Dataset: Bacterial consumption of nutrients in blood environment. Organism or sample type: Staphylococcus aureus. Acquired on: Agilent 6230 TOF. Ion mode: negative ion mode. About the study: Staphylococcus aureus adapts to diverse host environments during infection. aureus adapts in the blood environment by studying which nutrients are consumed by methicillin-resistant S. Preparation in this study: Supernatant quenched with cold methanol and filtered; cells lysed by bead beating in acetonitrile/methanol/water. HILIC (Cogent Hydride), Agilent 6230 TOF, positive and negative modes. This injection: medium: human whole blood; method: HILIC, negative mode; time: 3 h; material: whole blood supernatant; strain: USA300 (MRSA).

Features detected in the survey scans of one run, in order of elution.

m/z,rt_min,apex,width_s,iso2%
380.083,4.63,8.5e3,13,-
862.521,4.63,8.3e3,38,-
251.030,4.63,6.5e3,12,-
407.171,4.63,6.2e3,13,-
792.529,4.65,3.7e4,39,-
871.550,4.65,1.9e4,35,-
230.000,4.65,1.4e4,11,-
380.090,4.65,8.5e3,9,-
294.921,4.67,1.7e4,4,-
223.044,4.67,1.4e4,28,-
1116.459,4.67,9.9e3,10,-
329.082,4.67,9.0e3,11,-
225.053,4.67,6.2e3,10,-
804.567,4.68,2.5e4,38,-
1094.475,4.68,1.1e4,10,-
327.167,4.68,7.6e3,7,-
162.954,4.68,7.0e3,18,-
1138.438,4.68,6.8e3,7,-
336.927,4.70,2.5e4,54,-
121.943,4.70,1.4e4,83,-
311.038,4.72,2.3e4,11,-
270.053,4.72,1.3e4,55,-
316.045,4.72,6.3e3,10,-
187.008,4.73,1.7e4,57,-
137.005,4.73,9.8e3,45,-
629.380,4.73,7.5e3,28,-
348.922,4.73,6.8e3,10,-
180.061,4.73,6.1e3,19,-
254.961,4.75,2.4e4,33,-
170.944,4.75,2.2e4,54,-
360.985,4.75,1.6e4,33,-
279.073,4.75,1.5e4,33,-
198.959,4.75,8.1e3,14,-
407.169,4.75,6.1e3,7,-
273.951,4.77,3.2e4,34,-
293.044,4.77,2.5e4,27,-
517.254,4.77,9.5e3,32,-
172.950,4.77,8.6e3,20,-
268.904,4.77,6.6e3,10,-
102.957,4.78,3.6e4,70,-
334.932,4.78,1.8e4,28,-
186.008,4.78,1.2e4,11,-
316.945,4.78,1.1e4,34,-
138.861,4.78,7.1e3,49,-
403.262,4.78,6.7e3,46,-
129.975,4.80,2.1e4,38,-
222.952,4.80,2.0e4,39,-
204.969,4.80,1.8e4,37,-
264.935,4.80,1.4e4,22,-
286.027,4.80,8.7e3,13,-
460.328,4.80,8.4e3,50,-
172.946,4.80,8.3e3,9,-
224.042,4.80,8.3e3,24,-
267.007,4.82,1.2e4,16,-
351.062,4.82,8.1e3,17,-
306.918,4.82,7.9e3,37,-
265.038,4.82,6.2e3,6,-
235.955,4.83,2.7e4,29,-
218.961,4.83,1.7e4,49,-
153.973,4.83,1.1e4,23,-
332.926,4.83,9.5e3,24,-
157.013,4.83,9.2e3,12,-
505.331,4.85,2.1e4,37,-
350.925,4.85,2.0e4,22,-
220.958,4.85,1.7e4,33,-
176.044,4.85,1.4e4,42,-
148.968,4.85,1.3e4,69,-
103.976,4.85,1.2e4,21,-
198.920,4.85,1.2e4,24,-
519.164,4.85,8.6e3,11,-
118.925,4.87,1.1e4,24,-
355.917,4.87,1.0e4,65,-
366.919,4.87,8.5e3,22,-
432.891,4.87,7.6e3,34,-
541.141,4.87,7.3e3,12,-
251.092,4.87,6.6e3,29,-
738.455,4.87,6.4e3,28,-
374.906,4.88,8.2e3,29,-
440.118,4.90,1.3e4,18,-
539.137,4.90,9.8e3,11,-
257.048,4.90,8.3e3,54,-
313.156,4.90,7.9e3,9,-
278.902,4.92,9.6e3,22,-
299.926,4.92,8.6e3,10,-
255.043,4.92,7.4e3,9,-
372.910,4.93,3.4e4,15,-
362.101,4.93,2.9e4,12,-
762.472,4.93,2.5e4,36,-
276.919,4.93,2.4e4,12,-
189.990,4.93,2.1e4,11,-
296.896,4.93,9.8e3,12,-
847.195,4.93,7.1e3,9,-
573.488,4.93,6.6e3,23,-
401.121,4.93,6.1e3,8,-
319.918,4.95,3.1e4,15,-
317.922,4.95,2.5e4,15,-
779.205,4.95,2.3e4,10,-
234.990,4.95,2.2e4,17,-
293.933,4.95,2.2e4,8,-
281.027,4.95,1.9e4,8,-
665.213,4.95,1.8e4,11,-
769.177,4.95,1.2e4,11,49
364.101,4.95,1.1e4,12,-
321.914,4.95,9.8e3,21,-
759.150,4.95,7.9e3,8,-
763.187,4.95,7.5e3,8,-
294.911,4.97,3.4e4,5,-
461.211,4.97,1.7e4,9,-
728.209,4.97,1.1e4,11,-
251.030,4.97,1.1e4,8,-
226.052,4.97,6.7e3,9,-
309.985,4.97,6.6e3,8,-
389.121,4.98,3.0e4,10,-
268.006,4.98,2.8e4,11,-
330.116,4.98,1.7e4,9,-
326.121,4.98,1.4e4,16,-
820.232,4.98,1.4e4,10,-
371.916,4.98,1.3e4,12,-
251.034,4.98,1.0e4,6,-
1094.476,4.98,9.9e3,11,-
856.207,4.98,7.9e3,9,-
764.480,4.98,6.4e3,25,-
362.951,4.98,6.1e3,7,-
200.018,5.00,3.6e4,13,-
798.251,5.00,3.4e4,11,-
488.231,5.00,1.5e4,11,-
252.002,5.00,1.4e4,5,-
348.166,5.00,1.3e4,10,-
333.062,5.00,1.2e4,6,-
375.184,5.00,1.1e4,6,-
889.590,5.00,1.1e4,13,-
240.937,5.00,1.1e4,28,-
303.030,5.00,9.6e3,5,-
239.053,5.00,9.5e3,19,-
174.016,5.00,9.5e3,11,-
360.993,5.00,9.4e3,5,-
343.098,5.00,9.1e3,9,-
329.111,5.00,9.0e3,7,-
878.191,5.00,8.7e3,8,-
247.029,5.00,8.4e3,5,-
1116.456,5.00,7.8e3,10,-
320.916,5.00,7.5e3,12,-
232.057,5.00,7.3e3,10,-
318.924,5.00,6.6e3,10,-
103.000,5.00,6.4e3,6,-
309.105,5.02,1.2e4,10,-
271.068,5.02,1.2e4,14,-
133.925,5.02,1.0e4,10,-
341.054,5.02,9.5e3,8,-
997.233,5.02,8.0e3,9,-
294.919,5.03,3.2e4,14,-
309.031,5.03,1.9e4,12,-
339.068,5.03,9.5e3,11,-
309.993,5.03,8.7e3,12,-
286.139,5.03,7.7e3,15,-
407.023,5.03,7.7e3,5,-
641.056,5.03,6.8e3,7,-
307.992,5.05,2.5e4,9,-
442.073,5.05,2.2e4,9,-
176.052,5.05,2.2e4,19,-
288.056,5.05,2.1e4,12,-
164.070,5.05,2.0e4,16,-
306.004,5.05,1.7e4,11,-
464.056,5.05,1.6e4,8,-
251.997,5.05,1.4e4,5,-
174.075,5.05,1.4e4,13,-
403.104,5.05,1.2e4,4,-
216.030,5.05,8.6e3,5,-
371.922,5.05,8.2e3,6,-
369.056,5.05,8.1e3,9,-
800.265,5.05,7.5e3,11,-
832.520,5.05,7.1e3,9,-
418.087,5.05,6.9e3,8,-
598.027,5.05,6.2e3,4,-
266.076,5.07,2.9e4,13,-
270.059,5.07,1.3e4,10,-
655.069,5.07,1.2e4,6,-
633.088,5.07,1.0e4,5,-
316.143,5.07,8.8e3,11,-
71.014,5.07,8.4e3,11,-
275.085,5.07,7.4e3,4,-
466.183,5.07,6.8e3,11,-
478.068,5.08,2.8e4,7,-
456.086,5.08,2.7e4,7,-
378.153,5.08,1.4e4,14,-
263.070,5.08,1.1e4,16,-
421.026,5.08,9.2e3,7,-
1038.014,5.08,8.8e3,9,-
381.007,5.08,6.7e3,6,-
1011.245,5.08,6.4e3,6,-
323.047,5.10,3.1e4,8,-
411.159,5.10,1.4e4,8,-
669.084,5.10,1.4e4,6,-
215.030,5.10,1.3e4,10,-
264.000,5.10,1.2e4,9,-
691.068,5.10,8.5e3,4,-
834.248,5.10,8.3e3,12,-
225.985,5.10,6.5e3,7,-
168.986,5.10,6.3e3,14,-
492.082,5.12,3.3e4,7,-
122.969,5.12,3.0e4,16,-
470.102,5.12,2.9e4,8,-
514.064,5.12,2.2e4,7,-
243.056,5.12,1.2e4,7,-
279.991,5.13,1.8e4,11,-
330.119,5.13,1.7e4,15,-
812.265,5.13,1.4e4,14,-
371.087,5.13,1.4e4,9,-
683.099,5.13,1.2e4,7,-
1049.720,5.13,1.0e4,14,-
705.082,5.13,9.2e3,4,-
180.064,5.15,1.8e4,11,-
248.048,5.15,1.7e4,32,-
190.068,5.15,1.6e4,19,-
226.066,5.15,1.2e4,10,-
310.097,5.15,9.3e3,14,-
206.001,5.15,8.3e3,12,-
455.249,5.15,8.2e3,9,-
422.040,5.15,7.3e3,7,-
359.043,5.17,2.5e4,8,-
204.006,5.17,2.3e4,7,-
512.270,5.17,2.2e4,11,-
448.224,5.17,1.3e4,6,-
604.314,5.17,1.3e4,12,-
124.980,5.17,1.1e4,12,-
395.024,5.17,1.1e4,8,-
618.328,5.17,1.0e4,12,-
332.128,5.17,9.7e3,8,-
903.607,5.17,9.0e3,11,-
375.031,5.17,8.6e3,7,-
373.162,5.17,8.3e3,11,-
534.249,5.17,8.1e3,9,-
590.302,5.17,6.8e3,10,-
168.028,5.17,6.7e3,9,-
149.047,5.17,6.7e3,5,-
300.151,5.17,6.5e3,5,-
719.097,5.18,2.8e4,8,-
331.058,5.18,2.8e4,6,-
485.259,5.18,1.9e4,10,-
266.004,5.18,1.9e4,11,-
544.055,5.18,1.5e4,7,-
626.057,5.18,1.5e4,8,-
457.023,5.18,1.3e4,9,-
207.012,5.18,1.3e4,12,-
846.565,5.18,1.3e4,6,-
287.121,5.18,1.1e4,4,-
194.047,5.18,1.1e4,13,-
910.116,5.18,1.1e4,8,-
741.080,5.18,1.1e4,8,-
675.134,5.18,1.0e4,6,-
129.027,5.18,8.3e3,5,-
201.982,5.18,7.9e3,7,-
839.061,5.18,6.3e3,4,-
444.204,5.20,3.6e4,12,-
244.022,5.20,3.6e4,9,-
486.253,5.20,2.8e4,8,-
522.071,5.20,2.3e4,6,-
435.040,5.20,2.0e4,9,-
320.010,5.20,2.0e4,8,-
353.037,5.20,1.5e4,7,-
500.092,5.20,1.3e4,6,-
713.087,5.20,1.3e4,7,-
735.070,5.20,1.1e4,6,-
648.039,5.20,1.0e4,6,-
888.132,5.20,9.9e3,6,-
400.059,5.20,8.3e3,8,-
480.202,5.20,8.1e3,19,-
817.074,5.20,6.8e3,4,-
1079.154,5.20,6.5e3,5,-
280.100,5.22,3.1e4,16,-
417.073,5.22,1.3e4,5,-
304.017,5.22,1.2e4,7,-
176.086,5.22,1.2e4,6,-
397.129,5.22,1.2e4,4,-
192.030,5.22,1.1e4,5,-
550.211,5.22,9.6e3,6,-
417.179,5.22,8.9e3,6,-
401.980,5.22,7.4e3,7,-
103.001,5.22,6.6e3,14,-
389.161,5.22,6.6e3,5,-
309.111,5.23,2.9e4,8,-
488.230,5.23,2.6e4,7,-
461.213,5.23,2.2e4,4,-
184.019,5.23,2.1e4,11,-
421.183,5.23,1.9e4,5,-
414.151,5.23,1.5e4,8,-
489.227,5.23,1.1e4,6,-
521.259,5.23,1.0e4,6,-
475.225,5.23,9.9e3,6,-
384.139,5.23,9.0e3,4,-
546.277,5.23,7.9e3,5,-
431.194,5.23,7.6e3,15,-
449.207,5.23,6.5e3,8,-
523.230,5.25,3.5e4,5,-
539.233,5.25,2.8e4,6,-
283.085,5.25,2.2e4,4,-
314.100,5.25,2.0e4,6,-
138.859,5.25,1.5e4,7,-
426.233,5.25,1.5e4,7,-
329.111,5.25,1.1e4,9,-
273.950,5.25,9.7e3,4,-
398.146,5.25,9.4e3,5,-
404.144,5.25,8.1e3,5,-
180.839,5.25,7.1e3,53,-
428.166,5.27,1.4e4,8,-
289.947,5.27,1.2e4,5,-
210.883,5.27,1.1e4,5,-
346.140,5.27,8.8e3,6,-
117.018,5.27,8.6e3,68,-
157.977,5.27,6.8e3,39,-
224.950,5.28,3.0e4,6,-
328.183,5.28,2.8e4,5,-
677.543,5.28,1.4e4,10,-
379.161,5.28,9.0e3,17,-
148.968,5.28,6.4e3,14,-
286.027,5.30,3.5e4,4,-
206.959,5.30,2.8e4,6,-
160.953,5.30,2.0e4,5,-
286.172,5.30,1.9e4,5,-
74.025,5.30,1.7e4,4,-
202.969,5.30,1.2e4,4,-
170.946,5.30,9.6e3,8,-
367.123,5.30,8.0e3,7,-
229.121,5.32,3.6e4,6,-
560.274,5.32,3.2e4,4,-
284.157,5.32,3.2e4,6,-
162.076,5.32,2.7e4,5,-
249.962,5.32,2.7e4,185,-
482.297,5.32,2.6e4,5,-
403.262,5.32,2.5e4,75,-
270.143,5.32,2.4e4,5,-
134.045,5.32,2.4e4,5,-
399.151,5.32,1.6e4,5,-
180.053,5.32,1.4e4,5,-
177.066,5.32,1.3e4,7,-
375.984,5.32,1.2e4,4,-
383.220,5.32,1.2e4,4,-
747.503,5.32,1.0e4,4,-
443.973,5.32,9.8e3,4,-
511.960,5.32,9.3e3,5,-
609.555,5.32,8.8e3,5,-
561.391,5.32,8.3e3,12,-
126.055,5.32,7.6e3,8,-
98.906,5.32,7.6e3,5,-
301.988,5.32,7.0e3,4,-
515.388,5.32,6.9e3,81,-
700.480,5.33,3.6e4,321,-
581.525,5.33,3.3e4,7,-
158.056,5.33,3.3e4,6,-
296.087,5.33,2.4e4,5,-
136.984,5.33,2.4e4,6,-
330.127,5.33,2.4e4,5,-
252.140,5.33,2.2e4,5,-
88.040,5.33,2.1e4,6,-
344.137,5.33,1.8e4,6,-
301.147,5.33,1.5e4,5,-
65.999,5.33,1.2e4,8,-
109.051,5.33,1.1e4,5,-
865.519,5.33,8.7e3,4,-
182.984,5.33,8.5e3,28,-
647.935,5.33,7.6e3,7,-
248.039,5.35,2.9e4,7,-
156.029,5.35,2.6e4,4,-
320.132,5.35,1.5e4,7,-
88.003,5.35,6.4e3,30,-
151.050,5.37,2.2e4,14,-
306.918,5.37,6.4e3,41,-
57.976,5.38,1.1e4,29,-
442.893,5.38,1.0e4,99,-
84.009,5.40,8.0e3,16,-
374.905,5.40,7.1e3,97,-
510.880,5.42,1.0e4,100,-
204.087,5.42,6.5e3,21,-
521.912,5.45,1.8e4,108,-
711.219,5.45,8.9e3,8,-
747.492,5.45,7.4e3,19,-
983.822,5.47,6.9e3,79,-
726.878,5.48,7.2e3,86,-
758.865,5.50,3.0e4,82,-
894.840,5.50,2.7e4,81,-
590.901,5.50,7.7e3,88,-
808.838,5.50,7.7e3,41,-
154.973,5.52,1.3e4,314,-
1133.802,5.52,7.8e3,31,-
1085.804,5.53,6.4e3,77,-
690.877,5.55,3.2e4,81,-
1161.790,5.55,8.1e3,89,-
554.903,5.55,6.9e3,85,-
813.853,5.55,6.7e3,81,-
1132.795,5.57,3.2e4,79,-
962.827,5.57,2.3e4,79,-
1030.815,5.57,2.0e4,78,-
793.864,5.57,1.5e4,37,-
997.322,5.57,9.9e3,30,-
250.963,5.58,7.1e3,92,-
1166.790,5.60,1.7e4,79,-
1098.802,5.62,2.1e4,78,-
1065.311,5.62,9.4e3,36,-
1119.783,5.62,8.0e3,78,-
929.848,5.63,1.2e4,48,-
